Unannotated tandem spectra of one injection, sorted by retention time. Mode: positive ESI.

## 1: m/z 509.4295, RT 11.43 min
122.961/2
154.004/29
356.200/100
357.183/4
396.973/1
419.305/1
449.269/3
451.124/2
478.306/31
479.366/1
491.426/4
493.307/1
500.264/2

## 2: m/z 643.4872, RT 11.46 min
91.936/8
125.140/8
130.994/10
201.215/9
215.127/23
243.785/9
302.050/10
339.191/36
341.206/100
343.217/13
388.790/11
588.062/9

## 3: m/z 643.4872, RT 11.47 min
215.158/25
339.325/22
341.273/100
429.244/15
507.412/11
537.384/9
553.142/10
561.344/17
583.478/22
584.569/29
585.448/24
599.009/16
625.397/58
626.505/42

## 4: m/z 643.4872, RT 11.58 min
91.025/50
125.863/49
135.980/58
280.801/49
341.202/100
402.711/50
466.065/45
573.812/57
640.373/52

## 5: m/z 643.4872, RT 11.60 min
215.172/23
326.246/21
339.233/86
341.294/60
553.073/27
561.097/73
569.399/20
583.287/47
585.205/69
598.515/31
613.276/21
625.341/100
626.336/69
634.939/31

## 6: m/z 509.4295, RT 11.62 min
123.061/1
154.101/17
154.977/1
356.302/74
357.342/2
418.406/1
449.232/2
478.478/19
490.809/2
491.564/2
509.423/100

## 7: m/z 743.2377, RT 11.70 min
184.122/20
581.498/22
623.351/100
625.416/30
627.621/21
657.824/21
660.443/16
661.414/26
669.248/18
683.149/53
684.162/28
685.327/100
699.510/17
725.207/49

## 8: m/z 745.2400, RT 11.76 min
328.175/11
415.218/8
466.029/7
509.375/12
602.399/14
624.537/8
625.499/100
647.397/13
660.432/43
685.516/24
687.001/43
687.760/9
695.547/10
727.199/52

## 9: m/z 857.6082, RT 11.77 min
499.119/30
683.495/46
699.550/35
739.621/36
741.362/56
759.476/34
772.377/100
775.138/47
796.929/43
798.710/27
799.427/51
801.404/98
821.330/30
839.411/29

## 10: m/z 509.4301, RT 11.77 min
123.117/1
143.085/1
154.159/3
175.015/1
205.042/1
223.052/36
241.062/4
279.114/9
297.125/4
356.279/3
397.060/5
453.122/18
478.389/1
509.430/100

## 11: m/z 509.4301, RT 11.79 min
154.083/3
223.032/16
241.041/1
279.086/9
297.151/2
356.281/9
397.023/6
453.088/100
454.051/5
478.354/3

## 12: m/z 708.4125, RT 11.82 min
113.074/2
182.228/2
184.074/9
209.960/2
223.050/4
271.203/4
279.111/4
335.177/6
433.154/8
453.120/5
509.185/29
509.403/3
565.245/11
621.310/100

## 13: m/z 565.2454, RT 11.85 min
158.977/2
213.186/1
215.058/6
223.090/1
241.139/4
243.179/1
271.161/12
279.076/7
335.120/19
453.035/7
509.106/100

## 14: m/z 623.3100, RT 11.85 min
147.117/5
148.120/3
189.164/2
244.997/6
295.109/3
296.112/3
321.029/2
377.091/4
378.094/5
433.153/30
434.157/48
435.160/11
566.252/2
623.316/100

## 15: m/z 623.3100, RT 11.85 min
223.030/6
239.004/6
321.011/6
352.147/8
377.055/13
378.064/11
433.121/66
434.109/100
435.092/23
454.060/8
510.160/20
511.129/11
566.215/25
567.207/21

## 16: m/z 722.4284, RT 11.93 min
183.986/27
273.317/54
289.143/23
456.323/20
471.190/40
487.081/22
557.660/51
602.465/36
621.377/100
622.383/20
660.157/27
663.631/30
704.738/19
705.427/40

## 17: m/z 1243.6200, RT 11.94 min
434.879/1
453.124/2
509.124/1
510.070/3
565.034/1
566.253/2
621.269/57
622.314/100
623.321/61
626.227/2
663.631/2
1100.140/1
1161.064/2
1183.815/3

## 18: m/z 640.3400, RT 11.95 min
214.998/2
244.006/3
263.087/3
313.283/2
351.242/3
388.218/3
433.132/6
434.139/7
559.086/2
581.325/1
583.557/2
584.322/13
622.609/14
623.376/100

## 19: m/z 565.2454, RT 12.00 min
159.111/2
215.107/5
222.955/1
241.159/4
243.168/3
271.205/11
279.195/6
335.132/23
377.110/1
453.083/9
509.140/100

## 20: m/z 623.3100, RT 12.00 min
147.117/5
148.120/2
244.997/4
295.110/2
296.112/2
321.028/2
377.091/4
378.094/4
433.153/22
434.157/37
435.159/11
510.187/2
566.251/2
623.315/100

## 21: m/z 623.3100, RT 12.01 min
242.139/7
271.162/9
272.138/11
273.167/7
335.132/10
336.104/12
337.120/9
433.060/29
434.100/46
435.158/10
510.112/28
511.113/38
566.208/40
567.168/100

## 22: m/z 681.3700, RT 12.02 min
262.266/4
501.541/7
518.576/3
556.562/4
595.873/3
596.919/4
599.177/5
607.459/5
621.428/34
622.388/100
623.436/15
637.683/2
644.878/3
664.534/4

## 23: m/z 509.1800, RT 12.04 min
154.021/3
222.970/17
241.021/2
278.994/10
356.256/9
396.963/6
452.374/3
453.016/100
454.056/1
460.063/3
478.333/4

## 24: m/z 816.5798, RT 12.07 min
101.059/12
111.044/28
129.054/27
147.065/3
179.107/2
184.073/3
197.117/9
215.128/62
283.190/2
327.252/100
343.175/2
429.248/27
541.372/20
557.296/3

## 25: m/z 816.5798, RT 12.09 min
215.101/2
327.186/34
429.219/7
455.145/2
541.301/55
557.169/35
559.344/4
651.379/6
667.882/2
669.295/30
686.621/2
687.355/16
797.825/4
799.369/100

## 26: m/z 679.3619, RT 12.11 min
203.104/12
317.354/11
345.154/18
576.244/11
594.105/24
594.872/18
612.491/18
619.417/57
620.415/35
621.309/69
622.409/14
643.447/50
661.332/14
662.336/100

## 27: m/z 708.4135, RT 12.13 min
599.767/2
620.638/14
621.296/100
623.300/12
625.207/5
626.328/4
647.536/2
648.358/3
649.663/4
650.590/2
651.403/3
665.236/2
690.328/4
691.333/9

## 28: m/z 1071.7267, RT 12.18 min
541.446/66
745.330/28
791.279/18
883.582/23
955.335/52
969.263/14
986.329/100
987.174/30
989.221/27
990.387/26
1011.513/31
1013.600/74
1040.411/30
1053.587/27

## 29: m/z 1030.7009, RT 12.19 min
101.059/14
111.044/35
129.055/28
179.106/6
197.117/17
215.128/90
283.190/8
327.253/100
411.237/7
429.248/57
541.373/36
557.295/7
643.367/9
755.494/9

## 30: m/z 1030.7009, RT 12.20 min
327.207/33
429.198/23
541.328/74
557.230/28
643.347/18
669.310/12
753.379/8
755.424/100
771.347/58
865.381/19
883.457/42
901.586/8
1012.672/7
1013.578/37

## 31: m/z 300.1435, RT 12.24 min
108.030/7
168.081/6
183.088/8
184.102/7
199.103/19
204.228/20
222.198/8
239.999/6
244.250/26
264.007/9
268.336/7
282.221/43
283.147/100
300.139/96

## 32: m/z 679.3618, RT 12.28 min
397.371/7
399.688/5
519.449/4
581.456/6
591.315/6
597.388/11
617.499/5
619.370/82
620.434/22
621.383/100
643.429/17
647.449/10
661.510/39
662.456/69

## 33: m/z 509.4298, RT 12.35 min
123.054/2
154.090/18
177.108/1
223.156/2
279.181/1
356.267/60
357.352/4
451.079/1
453.125/18
454.157/2
478.389/17
479.428/1
491.428/3
509.429/100

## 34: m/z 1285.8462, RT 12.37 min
643.344/27
683.432/37
771.390/44
1029.969/35
1115.236/27
1197.807/34
1200.149/43
1213.164/45
1226.264/39
1227.791/100
1234.018/36
1238.977/45
1249.635/33
1267.817/74

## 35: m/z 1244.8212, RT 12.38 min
101.059/14
111.044/39
129.054/27
179.106/10
197.117/20
215.127/100
283.190/12
327.252/81
411.237/9
429.248/62
541.372/29
557.295/7
643.367/14
755.491/11

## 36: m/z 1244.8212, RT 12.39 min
327.212/24
429.243/21
541.300/45
557.296/14
643.312/26
755.505/95
771.316/38
857.400/21
883.407/24
969.567/100
985.436/41
1079.530/24
1097.561/42
1227.623/20

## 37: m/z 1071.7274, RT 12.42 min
469.742/26
829.344/20
929.403/39
933.483/19
956.554/40
986.485/19
987.224/100
989.299/30
996.411/43
1013.282/54
1014.306/33
1035.667/57
1046.370/28
1053.530/45

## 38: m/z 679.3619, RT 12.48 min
395.203/6
517.278/8
559.367/6
591.440/6
594.376/6
595.041/7
597.310/7
618.822/15
619.471/96
620.274/23
621.342/100
635.082/10
661.430/39
662.481/43

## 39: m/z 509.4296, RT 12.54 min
123.082/3
154.032/32
223.110/3
356.167/100
357.214/6
449.321/2
451.250/4
453.017/14
454.022/3
478.253/30
479.253/3
490.410/2
491.278/4
492.365/3

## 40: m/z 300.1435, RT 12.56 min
108.043/14
120.037/18
186.909/37
198.945/19
226.129/34
228.172/27
242.039/29
243.054/44
256.164/28
259.987/20
268.712/21
270.023/47
282.089/39
283.214/100

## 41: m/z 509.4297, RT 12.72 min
123.049/3
154.043/34
223.058/2
356.192/100
357.129/5
369.268/1
397.076/2
449.195/3
451.358/2
453.049/12
478.343/28
479.270/3
491.299/3
492.370/6

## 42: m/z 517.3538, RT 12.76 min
331.197/68
373.426/6
391.217/11
419.373/9
432.937/10
435.034/9
455.806/7
457.305/6
459.320/15
471.697/7
473.383/7
499.437/100
500.458/16
501.531/6

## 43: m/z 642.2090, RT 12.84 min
92.118/6
137.972/7
138.821/6
223.063/17
237.079/46
281.051/25
285.011/14
285.229/7
299.060/12
341.019/22
349.798/8
355.069/100
359.028/10
578.802/8

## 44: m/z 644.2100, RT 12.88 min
222.980/16
224.997/8
355.000/26
356.005/14
356.965/38
371.080/26
371.998/14
373.004/46
446.099/8
446.975/22
594.207/23
595.106/100
609.013/24
627.428/8

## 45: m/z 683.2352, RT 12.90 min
558.414/10
596.132/4
597.431/6
598.597/8
599.290/4
601.030/5
614.297/3
623.383/22
624.435/5
625.352/100
648.557/4
664.573/4
665.625/14
666.325/11

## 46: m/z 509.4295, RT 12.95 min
123.126/3
154.050/32
223.042/3
338.254/1
356.194/100
357.243/2
423.908/2
449.324/2
453.096/5
478.379/29
479.334/3
480.090/1
491.377/6
492.364/5

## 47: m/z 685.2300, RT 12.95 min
106.870/5
184.072/8
291.732/5
310.968/6
338.167/5
338.196/5
528.744/5
573.377/5
625.414/25
626.421/10
627.432/100
666.619/7
675.377/5

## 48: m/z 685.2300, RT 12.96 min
429.060/3
430.073/4
548.986/3
564.026/3
567.162/5
579.511/3
600.148/8
625.430/20
626.442/22
627.440/100
656.429/10
666.683/4
667.656/10
668.540/20

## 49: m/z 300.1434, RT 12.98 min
81.016/31
152.134/7
165.132/14
198.991/12
200.097/11
214.945/36
231.953/7
240.211/38
240.864/13
242.965/21
247.960/28
264.218/40
282.249/19
283.295/100

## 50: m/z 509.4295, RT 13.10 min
122.958/3
154.064/31
154.891/2
356.235/100
357.217/8
369.218/2
423.729/1
438.489/2
449.380/2
453.110/7
478.343/27
479.445/2
491.436/6
492.358/19

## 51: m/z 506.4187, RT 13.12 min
232.968/2
275.205/3
283.182/3
389.892/2
418.191/5
419.231/100
445.827/3
447.356/3
448.311/3
471.012/2
488.333/19
489.241/10
497.806/2
506.425/8

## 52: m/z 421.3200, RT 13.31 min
86.085/18
127.050/100
128.040/61
129.100/12
148.983/30
149.923/24
150.995/11
275.165/48
276.237/92
277.192/82
293.164/13
294.230/37
295.157/49
403.339/6

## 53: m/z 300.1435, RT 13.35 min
83.010/8
105.023/7
199.003/20
199.882/16
211.026/5
212.095/19
226.252/13
240.078/30
242.046/45
258.183/10
264.189/20
265.222/18
282.199/34
283.301/100

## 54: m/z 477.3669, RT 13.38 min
141.148/15
154.063/30
177.027/20
180.795/15
285.222/18
337.208/31
393.134/41
416.937/33
419.002/52
425.308/14
440.795/21
459.310/100
460.221/86
469.066/21

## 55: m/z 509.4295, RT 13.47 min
123.031/4
154.088/30
154.891/1
356.287/100
357.226/8
358.104/2
449.419/2
453.241/5
454.237/1
478.460/29
479.479/4
490.843/2
491.543/4
492.361/2

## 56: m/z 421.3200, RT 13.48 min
99.023/5
121.879/5
123.118/6
128.953/5
146.981/10
149.023/100
150.026/89
151.028/32
221.054/6
278.824/5
286.225/4
321.144/29
333.134/4

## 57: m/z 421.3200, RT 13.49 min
85.107/35
86.103/16
127.025/94
128.037/58
129.127/11
148.973/29
149.985/24
150.970/10
275.045/42
276.106/92
277.103/100
293.319/6
294.153/29
295.159/34

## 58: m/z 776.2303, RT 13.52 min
147.066/6
149.045/12
184.073/29
207.031/5
223.063/24
225.044/7
266.999/16
281.051/43
285.009/18
299.062/15
341.017/42
355.069/100
359.029/15
429.088/10

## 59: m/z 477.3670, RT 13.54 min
240.223/20
241.198/20
271.023/16
337.146/20
386.085/14
393.039/29
417.154/11
419.313/60
432.797/16
441.092/18
442.185/20
459.362/100
460.429/82
474.527/50

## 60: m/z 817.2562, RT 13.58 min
184.025/3
203.197/2
265.030/3
282.994/100
496.330/8
497.360/2
535.479/28
547.293/2
557.431/25
575.506/5
697.552/2
798.577/3
799.583/3
800.485/6

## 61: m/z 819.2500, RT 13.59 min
282.962/100
284.075/28
284.969/6
380.321/16
481.242/6
535.381/8
536.431/18
537.445/11
549.192/11
559.491/6
760.474/5
761.339/18
800.684/7
802.731/5

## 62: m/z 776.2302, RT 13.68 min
149.044/8
184.073/38
223.063/25
225.042/6
266.998/16
281.051/39
285.009/19
299.061/19
341.017/41
355.069/100
359.028/24
371.108/6
429.089/11
679.290/5

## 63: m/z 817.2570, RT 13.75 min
283.007/100
327.279/14
535.501/24
541.470/20
542.430/23
557.411/38
558.326/17
670.524/18
695.541/19
697.573/22
744.321/19
757.619/11
799.563/22
800.508/70

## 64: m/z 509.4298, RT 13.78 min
123.065/4
154.169/33
356.283/100
357.296/6
392.870/1
424.005/1
449.244/3
451.236/2
453.165/6
453.997/1
478.364/28
479.499/3
491.269/4

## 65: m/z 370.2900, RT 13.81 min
81.099/10
98.115/8
121.004/4
123.024/100
123.848/3
154.063/26
161.083/5
164.202/4
199.106/28
214.993/3
217.169/9
273.246/4
311.373/6
339.203/10

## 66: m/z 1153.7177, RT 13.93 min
715.319/23
805.655/28
1017.436/22
1037.619/24
1050.445/22
1068.450/60
1069.960/28
1093.101/24
1094.859/41
1096.008/41
1098.741/45
1122.940/100
1134.868/38
1135.534/49

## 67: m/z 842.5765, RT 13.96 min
199.149/15
522.458/11
586.475/24
659.397/13
722.674/20
738.639/8
757.604/100
761.056/11
762.554/27
783.620/41
784.829/59
799.175/10
806.677/9
824.572/60

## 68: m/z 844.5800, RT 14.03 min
264.329/37
502.215/77
512.845/35
520.516/35
606.440/36
612.391/30
626.320/29
644.204/36
759.008/60
760.107/50
784.491/79
785.495/87
786.478/100
826.513/52

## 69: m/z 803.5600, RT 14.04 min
134.960/1
139.024/1
166.183/1
184.073/9
204.146/1
212.237/1
219.174/100
220.177/77
221.181/16
275.080/1
294.722/1
478.341/1
516.656/1
745.270/2

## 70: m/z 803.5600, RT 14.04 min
203.176/7
204.155/5
219.138/100
220.144/80
221.129/20
505.324/2
561.100/3
562.233/2
673.997/2
729.402/3
730.378/8
784.502/4
785.626/10
786.484/27

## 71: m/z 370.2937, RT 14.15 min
98.049/8
123.025/100
152.013/9
154.073/46
161.133/4
199.022/30
217.139/12
241.124/16
243.257/5
257.288/3
274.271/4
310.751/5
311.370/8
339.208/7

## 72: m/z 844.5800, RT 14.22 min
264.317/25
408.217/7
502.566/26
520.430/17
524.576/13
661.542/9
724.439/19
762.419/10
784.273/16
785.413/34
786.550/52
826.528/27
827.601/12
844.584/100

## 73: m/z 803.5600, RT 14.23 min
184.077/5
203.098/13
204.249/8
219.091/100
220.095/81
221.183/18
674.427/4
729.045/4
730.472/5
743.469/4
745.598/4
784.509/5
785.726/20
786.439/28

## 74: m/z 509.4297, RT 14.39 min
123.047/3
154.036/27
338.206/1
356.190/100
357.238/4
419.212/1
424.083/1
449.181/1
453.130/3
478.357/27
491.335/6
492.412/1

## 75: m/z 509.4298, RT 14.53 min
123.083/2
154.076/26
356.196/100
357.266/7
418.389/1
449.178/2
451.317/2
453.076/2
478.316/31
479.231/3
491.139/3
492.245/1

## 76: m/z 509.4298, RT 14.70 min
123.109/3
154.107/32
155.197/4
168.147/1
356.257/100
357.312/8
419.354/1
453.055/4
478.373/29
479.417/4
490.428/1
491.462/6
492.414/1
493.460/1

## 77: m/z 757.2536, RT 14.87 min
184.016/90
418.211/23
573.491/28
574.448/14
614.369/31
616.421/27
637.421/15
641.224/18
672.357/28
697.462/100
698.394/82
699.351/25
713.435/26
738.643/53

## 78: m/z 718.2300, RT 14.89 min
355.163/15
357.087/22
371.239/19
372.168/14
373.108/26
429.201/52
430.142/36
431.075/100
445.127/19
446.195/23
447.088/45
668.536/17
669.158/92
683.163/65

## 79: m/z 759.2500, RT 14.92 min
184.002/98
493.265/32
504.083/35
514.318/60
521.449/50
601.836/71
615.736/40
617.480/43
618.615/100
699.468/85
700.497/100
713.787/41
729.571/43
741.581/76

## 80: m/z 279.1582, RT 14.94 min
149.023/100

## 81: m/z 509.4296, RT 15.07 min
123.037/3
154.057/26
168.109/1
253.282/1
338.338/1
356.221/100
357.356/3
449.122/2
453.219/1
478.334/26
479.414/2
490.505/2
491.413/6
492.446/2

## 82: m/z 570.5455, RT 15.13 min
121.066/6
123.056/6
134.988/10
137.038/5
149.104/7
207.194/5
225.084/46
254.241/19
271.257/7
272.188/100
328.310/13
371.112/4
496.434/9
553.292/9

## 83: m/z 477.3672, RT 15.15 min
181.056/4
240.181/3
310.304/3
392.739/3
399.332/7
409.245/47
417.365/14
418.943/6
427.336/13
431.305/3
441.264/100
445.370/18
459.289/26
460.141/17

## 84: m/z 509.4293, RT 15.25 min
123.111/3
154.179/25
155.102/1
356.268/100
357.377/5
424.758/1
449.101/1
451.105/2
453.175/3
478.369/25
479.452/3
491.286/3
492.389/2
497.827/1

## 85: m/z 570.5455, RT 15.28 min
120.974/8
123.011/5
135.041/10
149.021/7
151.091/6
225.124/50
254.227/21
271.184/6
272.233/100
328.288/15
371.212/5
496.441/14
552.451/7
553.329/7

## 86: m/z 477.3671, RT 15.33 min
227.118/8
235.097/9
263.252/10
403.334/21
409.365/29
417.230/18
418.349/13
420.395/9
427.419/21
441.369/100
445.452/73
459.330/98
460.300/75
468.818/10

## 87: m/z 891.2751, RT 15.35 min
283.018/40
302.215/6
302.963/100
320.965/9
376.785/5
420.134/7
527.167/10
529.701/6
545.177/15
574.240/11
609.526/9
729.466/8
843.345/6
878.974/7

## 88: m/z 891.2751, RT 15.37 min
282.957/24
302.908/100
545.229/44
592.182/47
593.219/27
609.512/46
619.103/46
620.242/17
631.481/59
649.514/15
666.277/24
728.478/20
816.506/43
817.463/28

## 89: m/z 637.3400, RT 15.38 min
281.101/3
297.031/3
311.112/5
318.994/3
337.201/4
353.138/6
367.155/13
371.110/1
375.031/41
385.178/4
417.113/4
431.125/100
581.205/4
605.372/1

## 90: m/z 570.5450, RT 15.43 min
121.095/7
123.111/7
135.060/12
137.083/6
149.118/5
163.086/4
207.243/4
225.231/43
254.294/22
271.277/8
272.285/100
328.398/13
496.494/8
514.268/19

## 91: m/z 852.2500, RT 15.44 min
281.016/8
282.984/100
354.979/29
356.013/20
356.998/19
370.989/9
429.013/9
431.041/8
505.050/9
570.464/29
592.466/35
610.470/8
816.486/22
817.249/43

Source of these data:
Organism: Homo sapiens
Acquired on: LTQ Velos ETD
Clinical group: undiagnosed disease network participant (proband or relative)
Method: LC-MS/MS lipidomics, positive mode
Material: blood plasma
Dataset: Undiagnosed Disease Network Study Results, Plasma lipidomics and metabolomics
